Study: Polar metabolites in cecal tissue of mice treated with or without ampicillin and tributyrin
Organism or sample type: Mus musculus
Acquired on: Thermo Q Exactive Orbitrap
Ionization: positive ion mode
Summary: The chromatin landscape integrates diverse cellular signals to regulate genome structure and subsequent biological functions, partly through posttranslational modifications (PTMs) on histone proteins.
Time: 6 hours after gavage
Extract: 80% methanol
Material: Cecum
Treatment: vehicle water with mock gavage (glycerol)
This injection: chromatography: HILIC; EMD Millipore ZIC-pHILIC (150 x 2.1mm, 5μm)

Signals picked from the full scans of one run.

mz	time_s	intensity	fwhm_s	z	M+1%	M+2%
124.087	61	1.4e5	118	-	-	-
766.536	111	2.0e5	6	-	-	-
475.297	112	6.0e5	9	1	35	-
492.323	112	5.3e5	9	1	29	-
655.315	112	3.8e5	6	-	-	-
792.550	112	3.2e5	9	1	63	-
491.291	112	1.2e5	7	-	-	-
852.643	112	1.0e5	9	-	-	-
764.518	112	8.5e4	7	-	-	-
607.510	112	7.6e4	6	-	-	-
781.555	112	6.3e4	6	-	-	-
819.516	114	7.9e5	13	1	50	-
821.531	114	7.7e5	11	1	43	25
831.494	114	7.5e5	15	1	49	26
718.537	114	5.9e5	16	1	45	-
862.557	114	5.8e5	11	1	49	-
803.519	114	5.2e5	13	1	47	25
812.540	114	4.2e5	9	1	47	-
843.515	114	3.9e5	13	1	48	-
720.552	114	3.3e5	11	1	48	-
825.506	114	3.3e5	13	1	57	-
858.527	114	3.0e5	11	1	57	-
845.530	114	2.7e5	9	-	-	-
827.522	114	2.1e5	11	-	-	-
743.543	114	1.9e5	9	-	-	-
850.624	114	1.8e5	9	1	55	-
778.538	114	1.8e5	7	-	-	-
747.571	114	1.7e5	9	-	-	-
795.517	114	1.7e5	7	-	-	-
785.509	114	1.6e5	11	-	-	-
806.569	114	1.6e5	9	1	67	-
841.499	114	1.4e5	9	-	-	-
672.342	114	1.4e5	9	-	-	-
832.582	114	1.3e5	9	1	77	-
532.351	114	1.3e5	7	-	-	-
692.521	114	1.1e5	7	-	-	-
830.567	114	1.1e5	7	-	-	-
725.508	114	1.0e5	7	-	-	-
874.627	114	1.0e5	9	-	-	-
818.571	114	9.0e4	7	-	-	-
823.491	114	8.6e4	7	-	-	-
848.611	114	8.3e4	7	-	-	-
695.503	114	8.2e4	6	-	-	-
809.583	114	7.6e4	7	-	-	-
727.525	114	7.3e4	7	-	-	-
865.501	114	6.4e4	7	-	-	-
337.273	116	7.3e5	15	1	23	-
339.289	116	5.3e5	16	1	24	-
361.273	116	3.5e5	13	1	24	-
387.289	116	3.5e5	11	1	27	-
363.289	116	1.1e5	13	1	25	-
389.305	116	1.1e5	13	1	28	-
359.258	116	1.0e5	13	1	24	-
801.505	116	6.8e5	13	1	55	-
782.648	116	5.2e5	15	-	-	-
808.664	116	3.8e5	15	-	-	-
628.537	116	3.2e5	7	-	-	-
771.517	116	2.5e5	9	1	64	-
512.277	116	2.3e5	9	-	-	-
756.633	116	2.2e5	11	-	-	-
583.509	116	1.8e5	7	-	-	-
783.495	116	1.8e5	7	-	-	-
796.516	116	1.7e5	9	-	-	-
488.325	116	1.6e5	7	-	-	-
440.268	116	1.5e5	11	-	-	-
804.554	116	1.3e5	9	-	-	-
794.649	116	1.2e5	6	-	-	-
797.530	116	9.8e4	7	-	-	-
605.549	118	6.5e5	13	-	-	-
788.543	118	5.4e5	11	1	47	-
790.561	118	5.0e5	11	-	-	-
816.576	118	3.5e5	11	1	48	-
591.533	118	3.1e5	11	-	-	-
773.531	118	2.2e5	11	-	-	-
686.551	118	2.0e5	6	-	-	-
701.510	118	1.5e5	9	-	-	-
546.368	118	1.4e5	7	-	-	-
119.085	120	1.0e5	7	-	-	-
764.546	120	7.5e5	13	1	50	-
780.633	120	5.8e5	14	1	57	-
747.515	120	4.5e5	18	-	-	-
804.634	120	3.3e5	11	-	-	-
672.503	120	3.2e5	13	-	-	-
783.650	120	2.8e5	13	-	-	-
680.428	120	2.5e5	5	-	-	-
755.620	120	2.0e5	7	-	-	-
730.540	120	1.8e5	7	-	-	-
712.570	122	7.1e5	11	1	53	-
627.462	122	6.1e5	12	-	-	-
758.221	122	5.6e5	11	1	77	57
579.462	122	4.0e5	7	-	-	-
549.488	122	3.9e5	9	-	-	-
498.288	122	3.7e5	11	-	-	-
722.591	122	3.3e5	7	-	-	-
767.618	122	2.8e5	7	-	-	-
866.629	122	2.4e5	13	-	-	-
606.553	122	2.3e5	11	-	-	-
466.410	122	2.3e5	7	-	-	-
277.180	123	2.5e5	12	1	23	-
259.169	123	1.3e5	11	-	-	-
367.336	123	6.5e4	11	-	-	-
628.551	123	7.6e5	11	-	-	-
653.441	123	7.6e5	9	-	-	-
680.581	123	7.5e5	14	1	54	-
658.520	123	7.5e5	11	-	-	-
447.347	123	7.4e5	12	-	-	-
611.467	123	7.3e5	11	-	-	-
587.467	123	7.0e5	11	1	44	-
645.472	123	6.8e5	11	1	47	-
680.509	123	6.7e5	11	-	-	-
678.564	123	6.4e5	9	1	56	-
581.241	123	6.1e5	12	-	-	-
851.712	123	6.0e5	12	1	64	-
844.644	123	5.9e5	12	1	55	-
828.650	123	5.7e5	11	1	45	-
696.575	123	5.7e5	11	1	66	-
647.487	123	5.7e5	9	-	-	-
713.608	123	5.7e5	11	-	-	-
678.331	123	5.6e5	9	-	-	-
704.582	123	5.5e5	12	-	-	-
629.554	123	5.5e5	11	-	-	-
597.488	123	5.4e5	11	1	48	-
526.410	123	5.3e5	11	-	-	-
656.506	123	5.3e5	11	-	-	-
659.525	123	5.3e5	9	-	-	-
516.426	123	5.2e5	11	1	53	-
806.649	123	5.1e5	15	1	60	-
694.561	123	5.0e5	11	-	-	-
582.509	123	4.9e5	7	-	-	-
853.727	123	4.8e5	12	1	57	-
614.408	123	4.7e5	9	-	-	-
865.691	123	4.5e5	9	-	-	-
588.392	123	4.2e5	7	-	-	-
738.586	123	4.1e5	9	-	-	-
505.389	123	3.8e5	9	-	-	-
657.508	123	3.7e5	9	-	-	-
480.278	123	3.5e5	11	-	-	-
755.559	123	3.4e5	7	-	-	-
684.202	123	3.4e5	11	-	-	-
561.451	123	3.2e5	9	-	-	-
812.657	123	3.2e5	9	-	-	-
507.368	123	2.9e5	12	-	-	-
452.394	123	2.9e5	11	-	-	-
828.605	123	2.7e5	11	-	-	-
696.501	123	2.3e5	13	-	-	-
149.023	125	4.9e5	11	-	-	-
135.080	125	4.7e5	5	-	-	-
227.128	125	3.2e5	16	-	-	-
81.070	125	3.1e5	16	-	-	-
429.373	125	3.0e5	12	-	-	-
123.117	125	1.3e5	46	-	-	-
311.258	125	1.0e5	20	-	-	-
399.251	125	1.0e5	14	-	-	-
383.330	125	9.6e4	9	-	-	-
425.378	125	9.3e4	11	-	-	-
279.159	125	8.9e4	14	-	-	-
133.101	125	8.4e4	9	-	-	-
192.151	125	8.0e4	10	-	-	-
371.316	125	7.5e4	14	-	-	-
71.085	125	7.5e4	12	-	-	-
696.527	125	7.8e5	12	1	55	95
599.286	125	7.6e5	11	-	-	-
658.541	125	7.4e5	14	1	34	-
507.404	125	7.0e5	12	-	-	-
533.420	125	6.9e5	11	-	-	-
502.410	125	6.8e5	7	-	-	-
564.447	125	5.7e5	11	-	-	-
544.421	125	5.5e5	9	-	-	-
599.390	125	5.3e5	11	-	-	-
710.553	125	5.2e5	9	-	-	-
531.405	125	5.2e5	11	-	-	-
489.358	125	5.1e5	11	-	-	-
509.384	125	4.9e5	7	-	-	-
488.394	125	4.5e5	11	-	-	-
736.485	125	4.5e5	12	-	-	-
706.597	125	4.3e5	12	-	-	-
563.467	125	4.3e5	11	-	-	-
505.352	125	3.9e5	10	-	-	-
496.421	125	3.8e5	9	-	-	-
519.406	125	3.8e5	7	-	-	-
649.502	125	3.5e5	11	-	-	-
544.456	125	3.3e5	9	-	-	-
483.368	125	3.1e5	9	-	-	-
547.472	125	3.0e5	7	-	-	-
610.183	125	3.0e5	11	-	-	-
827.639	125	2.7e5	9	-	-	-
465.358	125	2.4e5	9	-	-	-
564.296	125	2.3e5	7	-	-	-
208.170	127	7.0e5	10	1	13	-
330.246	127	5.1e5	9	1	20	-
198.185	127	5.0e5	10	1	13	-
191.143	127	4.3e5	10	1	12	-
313.273	127	4.2e5	16	1	18	-
173.132	127	4.1e5	12	-	-	-
356.262	127	3.7e5	7	1	24	11
358.278	127	3.6e5	7	1	28	-
209.177	127	3.4e5	12	1	12	-
95.085	127	3.4e5	14	-	-	-
355.368	127	3.3e5	7	1	19	-
323.258	127	3.2e5	16	-	-	-
334.310	127	3.2e5	12	1	28	24
366.373	127	3.0e5	9	1	28	-
397.201	127	2.7e5	14	1	26	-
107.085	127	2.7e5	16	-	-	-
200.164	127	2.7e5	10	-	-	-
72.992	127	2.6e5	7	-	-	-
309.242	127	2.5e5	16	1	26	-
163.148	127	2.2e5	10	-	-	-
341.305	127	2.1e5	9	-	-	-
427.357	127	2.0e5	14	1	23	-
193.159	127	2.0e5	10	-	-	-
397.295	127	1.9e5	12	-	-	-
430.389	127	1.9e5	9	-	-	-
57.069	127	1.9e5	14	-	-	-
211.169	127	1.6e5	10	-	-	-
254.211	127	1.5e5	9	-	-	-
415.341	127	1.5e5	14	-	-	-
212.201	127	1.5e5	12	-	-	-
307.263	127	1.5e5	14	1	32	-
400.305	127	1.5e5	14	-	-	-
428.338	127	1.4e5	14	1	25	-
419.316	127	1.3e5	12	-	-	-
401.341	127	1.3e5	9	-	-	-
170.154	127	1.3e5	12	-	-	-
57.070	127	1.3e5	12	-	-	-
344.262	127	1.3e5	7	-	-	-
165.091	127	1.2e5	39	-	-	-
198.149	127	1.2e5	12	-	-	-
380.337	127	1.2e5	14	-	-	-
93.070	127	1.2e5	12	-	-	-
135.117	127	1.2e5	35	-	-	-
385.346	127	1.2e5	9	-	-	-
424.364	127	1.2e5	14	-	-	-
263.237	127	1.2e5	21	-	-	-
284.295	127	1.1e5	10	-	-	-
149.132	127	1.1e5	10	-	-	-
181.158	127	1.1e5	14	-	-	-
328.321	127	1.0e5	9	-	-	-
350.305	127	1.0e5	17	-	-	-
360.180	127	9.6e4	14	-	-	-
175.148	127	9.3e4	10	-	-	-
433.352	127	9.3e4	10	-	-	-
147.117	127	9.3e4	10	-	-	-
263.128	127	9.3e4	10	-	-	-
312.326	127	8.9e4	7	-	-	-
84.044	127	8.9e4	5	-	-	-
334.253	127	8.8e4	7	-	-	-
242.175	127	8.5e4	5	-	-	-
311.164	127	8.0e4	12	-	-	-
386.326	127	8.0e4	12	-	-	-
118.065	127	8.0e4	17	-	-	-
105.070	127	7.9e4	37	-	-	-
69.070	127	7.8e4	14	-	-	-
197.081	127	7.8e4	12	-	-	-
216.159	127	7.7e4	16	-	-	-
165.076	127	7.4e4	14	-	-	-
55.054	127	7.4e4	14	-	-	-
272.222	127	7.1e4	12	-	-	-
293.247	127	7.0e4	12	-	-	-
386.208	127	7.0e4	12	-	-	-
372.311	127	6.9e4	12	-	-	-
418.244	127	6.8e4	32	-	-	-
411.362	127	6.7e4	5	-	-	-
383.315	127	6.7e4	7	-	-	-
69.069	127	6.5e4	12	-	-	-
55.054	127	6.5e4	12	-	-	-
340.321	127	6.4e4	12	-	-	-
416.373	127	6.4e4	9	-	-	-
324.326	127	6.3e4	9	-	-	-
428.301	127	6.3e4	16	-	-	-
472.363	127	7.0e5	12	-	-	-
518.406	127	6.6e5	11	-	-	-
648.432	127	6.0e5	12	-	-	-
444.331	127	6.0e5	10	-	-	-
485.347	127	5.7e5	7	-	-	-
556.441	127	5.3e5	18	-	-	-
516.353	127	5.3e5	14	-	-	-
692.458	127	5.2e5	12	-	-	-
618.418	127	5.0e5	7	-	-	-
770.501	127	4.7e5	9	-	-	-
441.372	127	4.2e5	12	-	-	-
700.531	127	4.1e5	12	-	-	-
517.354	127	4.0e5	9	-	-	-
439.357	127	3.7e5	9	-	-	-
504.425	127	3.6e5	9	-	-	-
688.519	127	3.4e5	12	-	-	-
520.421	127	3.2e5	11	-	-	-
523.363	127	2.4e5	7	-	-	-
282.279	128	7.8e5	12	1	16	-
348.311	128	6.5e5	14	-	-	-
387.310	128	5.8e5	12	-	-	-
376.342	128	4.8e5	12	1	24	-
359.315	128	4.1e5	12	1	24	-
91.054	128	3.7e5	16	-	-	-
405.321	128	3.2e5	14	-	-	-
368.316	128	2.6e5	14	1	27	-
308.295	128	2.6e5	17	-	-	-
326.305	128	2.4e5	14	1	27	-
344.279	128	2.3e5	14	1	22	-
358.294	128	2.1e5	12	1	31	-
370.331	128	2.0e5	19	-	-	-
295.118	128	2.0e5	12	-	-	-
398.241	128	1.8e5	9	-	-	-
227.164	128	1.8e5	14	-	-	-
205.086	128	1.8e5	16	-	-	-
343.154	128	1.7e5	14	-	-	-
133.064	128	1.6e5	14	-	-	-
388.341	128	1.0e5	10	-	-	-
384.311	128	1.0e5	17	-	-	-
335.258	128	8.2e4	25	-	-	-
136.084	128	7.9e4	16	-	-	-
414.215	128	7.8e4	7	-	-	-
437.193	128	7.8e4	9	-	-	-
64.016	128	7.2e4	12	-	-	-
319.299	128	6.9e4	9	-	-	-
325.237	128	6.9e4	25	-	-	-
129.054	128	6.7e4	14	-	-	-
820.584	129	7.6e5	23	1	54	-
857.587	129	7.2e5	17	-	-	-
611.355	129	6.6e5	7	-	-	-
708.489	129	6.5e5	12	-	-	-
604.405	129	6.3e5	16	-	-	-
468.390	129	6.0e5	16	-	-	-
560.380	129	5.3e5	14	-	-	-
600.467	129	4.9e5	12	-	-	-
502.849	129	4.8e5	10	-	-	-
628.183	129	4.8e5	7	-	-	-
781.590	129	4.6e5	17	-	-	-
461.362	129	4.5e5	10	-	-	-
561.381	129	3.8e5	10	-	-	-
848.615	129	3.0e5	14	-	-	-
299.149	130	1.4e5	16	-	-	-
315.122	130	8.2e4	12	-	-	-
121.065	130	6.3e4	19	-	-	-
460.352	130	7.7e5	14	-	-	-
699.407	130	7.3e5	10	-	-	-
743.434	130	6.2e5	9	-	-	-
512.415	130	6.1e5	16	-	-	-
589.398	130	5.8e5	7	-	-	-
443.352	130	5.7e5	23	-	-	-
824.612	130	4.9e5	14	-	-	-
864.644	130	4.7e5	14	-	-	-
800.613	130	4.6e5	26	-	-	-
473.327	130	4.1e5	9	-	-	-
757.590	130	3.6e5	9	-	-	-
737.526	130	3.6e5	12	-	-	-
135.080	132	7.7e5	9	-	-	-
357.300	132	3.8e5	16	1	24	-
375.311	132	3.7e5	14	-	-	-
327.253	132	3.4e5	16	-	-	-
72.993	132	2.9e5	14	-	-	-
362.290	132	2.8e5	16	1	24	-
282.142	132	1.9e5	14	-	-	-
324.290	132	1.9e5	16	-	-	-
371.280	132	1.5e5	16	-	-	-
256.263	132	1.4e5	16	-	-	-
356.279	132	1.1e5	16	-	-	-
349.315	132	1.1e5	16	-	-	-
392.338	132	9.9e4	12	-	-	-
332.149	132	8.8e4	14	-	-	-
241.180	132	7.8e4	32	-	-	-
324.261	132	7.6e4	17	-	-	-
386.290	132	7.5e4	18	-	-	-
567.329	132	6.8e5	10	-	-	-
799.602	132	5.4e5	12	-	-	-
387.193	134	4.8e5	16	1	23	-
280.263	134	3.5e5	18	1	27	-
298.274	134	2.3e5	18	-	-	-
388.304	134	2.2e5	14	-	-	-
404.219	134	1.9e5	14	1	22	-
345.264	134	1.7e5	16	-	-	-
372.347	134	1.1e5	14	-	-	-
149.096	134	9.5e4	46	-	-	-
402.285	134	9.3e4	16	-	-	-
261.221	134	9.3e4	19	-	-	-
420.296	134	8.8e4	18	-	-	-
300.289	134	8.7e4	16	-	-	-
242.186	134	8.2e4	16	-	-	-
249.206	134	7.9e4	16	-	-	-
309.298	134	6.4e4	14	-	-	-
779.577	134	4.7e5	18	-	-	-
296.258	135	5.8e5	18	1	23	-
294.243	135	3.4e5	18	-	-	-
269.175	135	3.0e5	28	1	17	-
299.258	135	2.2e5	19	-	-	-
316.285	135	1.2e5	16	-	-	-
861.618	136	7.2e5	14	-	-	-
863.633	136	7.1e5	14	-	-	-
746.511	136	5.9e5	16	-	-	-
441.336	136	4.8e5	34	-	-	-
278.248	137	3.1e5	16	1	18	-
316.212	137	2.2e5	18	-	-	-
191.164	137	2.0e5	16	-	-	-
367.248	137	1.3e5	26	-	-	-
329.269	137	1.3e5	16	-	-	-
714.542	137	6.3e5	21	-	-	-
842.589	137	4.8e5	23	-	-	-
796.545	137	4.8e5	16	-	-	-
755.575	137	4.5e5	12	-	-	-
720.580	137	4.0e5	7	-	-	-
